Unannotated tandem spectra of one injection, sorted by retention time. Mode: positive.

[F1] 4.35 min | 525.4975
m/z & abundance \\
59.0627 & 43 \\
170.1188 & 2 \\
184.0741 & 6 \\
195.0374 & 3 \\
237.0909 & 3 \\
256.1596 & 2 \\
275.0465 & 1 \\
379.0020 & 1 \\
443.3454 & 1 \\
452.2150 & 5 \\
463.2390 & 4 \\
465.2919 & 4 \\
467.2601 & 2 \\
472.4135 & 1 \\
472.4760 & 1 \\
489.4365 & 4 \\
507.3801 & 3 \\
507.4553 & 3 \\
508.3958 & 2 \\
508.4349 & 4 \\
508.4749 & 3 \\
525.4951 & 100 \\

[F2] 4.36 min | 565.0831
m/z & abundance \\
195.0360 & 23 \\
268.9455 & 3 \\
310.9937 & 4 \\
329.0062 & 14 \\
353.0435 & 3 \\
371.0523 & 100 \\
442.9012 & 2 \\
565.0877 & 11 \\

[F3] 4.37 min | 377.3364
m/z & abundance \\
98.9746 & 5 \\
195.0343 & 4 \\
214.9530 & 6 \\
256.9645 & 100 \\
274.9733 & 26 \\
316.9884 & 8 \\
317.0218 & 4 \\
335.0338 & 4 \\
377.3392 & 41 \\

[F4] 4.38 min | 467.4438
m/z & abundance \\
59.0620 & 100 \\
69.0707 & 17 \\
97.1036 & 13 \\
109.1038 & 11 \\
136.0838 & 4 \\
147.1120 & 4 \\
175.0135 & 18 \\
175.0574 & 13 \\
193.0882 & 9 \\
195.0306 & 24 \\
196.0365 & 8 \\
233.0368 & 16 \\
258.9788 & 38 \\
273.1723 & 22 \\
407.0235 & 14 \\
407.3069 & 55 \\
411.2684 & 34 \\
432.3916 & 35 \\
449.3383 & 36 \\
449.4015 & 72 \\

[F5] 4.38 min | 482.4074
m/z & abundance \\
59.0617 & 4 \\
89.0610 & 7 \\
111.1149 & 2 \\
123.1165 & 2 \\
133.0835 & 13 \\
133.1053 & 2 \\
177.1108 & 7 \\
177.1246 & 2 \\
225.0657 & 4 \\
239.1482 & 5 \\
276.0174 & 3 \\
283.1760 & 62 \\
419.4246 & 3 \\
421.9736 & 3 \\
422.3294 & 11 \\
447.4009 & 7 \\
447.4260 & 13 \\
465.1406 & 2 \\
465.3299 & 4 \\
465.3768 & 32 \\
465.4309 & 24 \\
482.4006 & 100 \\

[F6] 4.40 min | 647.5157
m/z & abundance \\
59.0611 & 11 \\
184.0712 & 100 \\
195.0340 & 22 \\
217.0161 & 7 \\
232.9829 & 6 \\
259.0692 & 30 \\
309.0038 & 4 \\
411.0409 & 7 \\
453.0890 & 5 \\
453.1071 & 16 \\
453.3369 & 17 \\
483.2443 & 8 \\
499.2689 & 8 \\
543.2540 & 9 \\
587.2595 & 9 \\
587.2880 & 28 \\
587.3843 & 12 \\
612.3745 & 6 \\
612.4653 & 15 \\
628.9893 & 9 \\

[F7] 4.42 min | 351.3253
m/z & abundance \\
55.0574 & 2 \\
57.0752 & 2 \\
85.1029 & 5 \\
95.0885 & 10 \\
113.0702 & 2 \\
128.9548 & 6 \\
148.8934 & 5 \\
149.0140 & 3 \\
151.1111 & 3 \\
151.1512 & 5 \\
155.1126 & 4 \\
232.9801 & 23 \\
244.9441 & 5 \\
263.0511 & 7 \\
288.9788 & 9 \\
293.2880 & 2 \\
295.1180 & 2 \\
333.3223 & 16 \\
333.3501 & 2 \\
334.2874 & 8 \\
334.3416 & 4 \\
351.3258 & 100 \\

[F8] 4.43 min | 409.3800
m/z & abundance \\
59.0637 & 46 \\
69.0438 & 6 \\
69.0855 & 7 \\
89.0637 & 4 \\
116.9644 & 5 \\
149.0216 & 79 \\
150.0287 & 19 \\
151.1440 & 11 \\
175.0145 & 9 \\
282.9657 & 11 \\
307.9678 & 8 \\
349.0136 & 13 \\
391.3529 & 11 \\
392.2886 & 100 \\

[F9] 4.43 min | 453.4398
m/z & abundance \\
59.0638 & 80 \\
59.0728 & 12 \\
217.0201 & 64 \\
227.2136 & 8 \\
240.1450 & 17 \\
259.0643 & 100 \\
333.3062 & 30 \\
393.2473 & 21 \\

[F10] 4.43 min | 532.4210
m/z & abundance \\
99.0460 & 34 \\
141.0854 & 21 \\
141.1064 & 10 \\
157.0831 & 65 \\
195.0362 & 95 \\
237.0885 & 100 \\
403.2682 & 70 \\
515.3515 & 39 \\

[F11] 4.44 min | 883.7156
m/z & abundance \\
117.0912 & 3 \\
175.1331 & 6 \\
233.1719 & 5 \\
233.1872 & 2 \\
291.2137 & 4 \\
349.2545 & 3 \\
407.2998 & 2 \\
599.4306 & 100 \\
866.6890 & 35 \\
883.7156 & 85 \\

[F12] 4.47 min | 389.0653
m/z & abundance \\
116.9676 & 30 \\
134.9782 & 4 \\
152.9892 & 2 \\
195.0352 & 100 \\
329.0065 & 2 \\
371.0533 & 20 \\
389.0646 & 7 \\

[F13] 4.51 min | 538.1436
m/z & abundance \\
147.0653 & 3 \\
191.0006 & 4 \\
201.0442 & 3 \\
207.0292 & 24 \\
209.0104 & 8 \\
223.0621 & 100 \\
225.0408 & 17 \\
265.0243 & 10 \\
281.0494 & 81 \\
297.0846 & 16 \\
299.0600 & 23 \\
326.9579 & 4 \\
370.8415 & 3 \\
415.0414 & 3 \\
503.1094 & 16 \\
521.1154 & 30 \\
538.1403 & 39 \\

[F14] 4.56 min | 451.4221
m/z & abundance \\
59.0692 & 4 \\
114.0907 & 44 \\
389.2431 & 28 \\
391.0977 & 7 \\
391.2599 & 100 \\
407.2617 & 9 \\
409.2699 & 33 \\
433.3957 & 17 \\

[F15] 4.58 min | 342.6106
m/z & abundance \\
57.0714 & 3 \\
67.0565 & 4 \\
71.0529 & 8 \\
81.0715 & 4 \\
85.1010 & 6 \\
87.0473 & 4 \\
97.1028 & 9 \\
112.1212 & 5 \\
116.9680 & 5 \\
125.0996 & 10 \\
139.1072 & 22 \\
187.1526 & 3 \\
199.1726 & 5 \\
307.3013 & 41 \\
307.3228 & 12 \\
325.3078 & 100 \\

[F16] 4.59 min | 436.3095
m/z & abundance \\
98.9753 & 3 \\
372.2546 & 2 \\
374.2701 & 9 \\
374.2932 & 2 \\
376.2877 & 67 \\
392.2739 & 3 \\
394.2956 & 22 \\
419.3152 & 4 \\
436.3058 & 100 \\

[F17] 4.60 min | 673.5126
m/z & abundance \\
59.0606 & 3 \\
125.0018 & 3 \\
184.0705 & 100 \\
184.0923 & 7 \\
195.0369 & 6 \\
314.9803 & 4 \\
322.3721 & 4 \\
335.1234 & 28 \\
336.1306 & 21 \\
360.3316 & 13 \\
530.3659 & 7 \\
560.0577 & 7 \\
638.4578 & 4 \\
655.5053 & 8 \\
656.4994 & 4 \\

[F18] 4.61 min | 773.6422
m/z & abundance \\
184.0735 & 4 \\
376.2869 & 8 \\
394.3005 & 5 \\
436.3089 & 100 \\
454.3146 & 3 \\
773.6390 & 54 \\

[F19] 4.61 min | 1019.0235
m/z & abundance \\
343.3508 & 4 \\
344.3488 & 100 \\
681.6846 & 80 \\
1019.0098 & 11 \\

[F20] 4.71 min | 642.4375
m/z & abundance \\
105.0705 & 8 \\
119.0876 & 2 \\
129.0544 & 4 \\
195.0362 & 4 \\
196.0386 & 3 \\
239.2350 & 26 \\
311.2687 & 2 \\
367.2841 & 7 \\
369.2285 & 4 \\
385.2924 & 64 \\
453.3679 & 3 \\
487.3407 & 42 \\
503.7361 & 3 \\
505.3499 & 100 \\
519.3156 & 3 \\
566.0850 & 2 \\
582.2435 & 3 \\
601.4235 & 3 \\
607.3962 & 7 \\
624.4816 & 2 \\
625.4066 & 73 \\
642.4330 & 91 \\

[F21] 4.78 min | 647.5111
m/z & abundance \\
195.0366 & 8 \\
308.1974 & 13 \\
374.2411 & 26 \\
392.2529 & 100 \\
453.0878 & 3 \\
458.7742 & 2 \\
509.1875 & 9 \\
528.4217 & 3 \\
587.2737 & 3 \\
621.2999 & 2 \\
630.4880 & 9 \\
647.5109 & 41 \\

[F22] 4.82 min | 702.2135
m/z & abundance \\
149.0443 & 3 \\
207.0326 & 4 \\
223.0628 & 22 \\
266.9993 & 14 \\
281.0506 & 25 \\
285.0093 & 4 \\
297.0816 & 13 \\
299.0607 & 5 \\
315.0934 & 4 \\
341.0179 & 36 \\
355.0699 & 88 \\
359.0276 & 7 \\
371.1008 & 79 \\
429.0878 & 60 \\
445.1191 & 55 \\
463.1317 & 2 \\
503.1057 & 3 \\
519.1395 & 5 \\
651.1432 & 3 \\
667.1735 & 19 \\
685.1821 & 3 \\
702.2117 & 100 \\

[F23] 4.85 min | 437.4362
m/z & abundance \\
55.0559 & 4 \\
57.0750 & 5 \\
58.0706 & 3 \\
59.0624 & 5 \\
71.0907 & 10 \\
72.0877 & 4 \\
85.1011 & 7 \\
121.1003 & 6 \\
127.1501 & 13 \\
128.1513 & 3 \\
138.1261 & 8 \\
149.0242 & 19 \\
150.0270 & 14 \\
179.1784 & 3 \\
256.9645 & 15 \\
274.9785 & 12 \\
275.1634 & 13 \\
276.1682 & 16 \\
316.9864 & 7 \\
419.3304 & 7 \\
420.3163 & 100 \\
437.4367 & 34 \\

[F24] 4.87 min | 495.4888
m/z & abundance \\
59.0628 & 46 \\
195.0328 & 4 \\
374.9562 & 2 \\
392.9636 & 2 \\
413.2626 & 2 \\
437.4077 & 23 \\
477.4713 & 3 \\
478.3120 & 2 \\
478.3861 & 2 \\
495.4840 & 100 \\

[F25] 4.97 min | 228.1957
m/z & abundance \\
55.0621 & 29 \\
67.0564 & 57 \\
69.0747 & 20 \\
81.0666 & 11 \\
81.0720 & 21 \\
95.0886 & 34 \\
97.0999 & 16 \\
105.0329 & 16 \\
109.0995 & 27 \\
123.1184 & 34 \\
133.1025 & 5 \\
147.1181 & 10 \\
149.0605 & 36 \\
167.9591 & 21 \\
175.1470 & 78 \\
193.1236 & 22 \\
193.1553 & 69 \\
210.1687 & 23 \\
211.1726 & 60 \\
228.1987 & 100 \\

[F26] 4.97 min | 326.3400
m/z & abundance \\
59.0512 & 2 \\
83.0906 & 1 \\
88.0776 & 3 \\
142.0426 & 2 \\
180.1677 & 3 \\
181.0150 & 5 \\
199.0236 & 6 \\
208.1673 & 3 \\
209.1693 & 15 \\
223.9749 & 6 \\
284.1517 & 1 \\
309.2231 & 9 \\
326.3383 & 100 \\

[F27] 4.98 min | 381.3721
m/z & abundance \\
95.0894 & 14 \\
97.1016 & 18 \\
172.9471 & 21 \\
190.9947 & 15 \\
199.1599 & 20 \\
200.9715 & 45 \\
238.9973 & 100 \\
240.9867 & 37 \\
258.9871 & 35 \\
260.9514 & 20 \\
260.9821 & 15 \\
298.9430 & 13 \\
298.9564 & 31 \\
320.9980 & 19 \\
321.0194 & 13 \\
321.0269 & 32 \\
338.9405 & 27 \\
339.0652 & 33 \\
347.3191 & 27 \\
347.3349 & 40 \\
364.3549 & 21 \\
381.3753 & 74 \\

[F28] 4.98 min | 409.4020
m/z & abundance \\
57.0727 & 6 \\
85.0992 & 5 \\
95.0846 & 16 \\
109.1003 & 29 \\
123.1158 & 19 \\
125.1300 & 6 \\
141.0042 & 20 \\
149.0224 & 81 \\
150.0268 & 58 \\
163.0737 & 29 \\
167.0358 & 22 \\
177.0866 & 56 \\
251.1847 & 18 \\
305.0252 & 20 \\
307.9803 & 20 \\
308.1928 & 30 \\
391.2518 & 22 \\
391.3174 & 33 \\
392.2886 & 100 \\
409.4033 & 34 \\

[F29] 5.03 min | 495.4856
m/z & abundance \\
59.0621 & 60 \\
71.0907 & 2 \\
97.1015 & 5 \\
123.0894 & 4 \\
125.0584 & 3 \\
135.0801 & 2 \\
153.0467 & 5 \\
153.0589 & 13 \\
259.0757 & 7 \\
413.2662 & 11 \\
414.1216 & 11 \\
419.3564 & 49 \\
433.1498 & 11 \\
478.4279 & 35 \\
495.4806 & 100 \\

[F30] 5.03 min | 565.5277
m/z & abundance \\
59.0631 & 18 \\
116.9662 & 4 \\
195.0349 & 37 \\
252.9551 & 5 \\
268.9531 & 9 \\
310.9859 & 4 \\
328.9950 & 3 \\
329.0108 & 10 \\
371.0541 & 62 \\
505.3265 & 5 \\
565.5252 & 100 \\

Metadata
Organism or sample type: Mus musculus
Material: Plasma
Method: positive ion mode
Health: diabetic
Genotype: db/db diabetic
Project: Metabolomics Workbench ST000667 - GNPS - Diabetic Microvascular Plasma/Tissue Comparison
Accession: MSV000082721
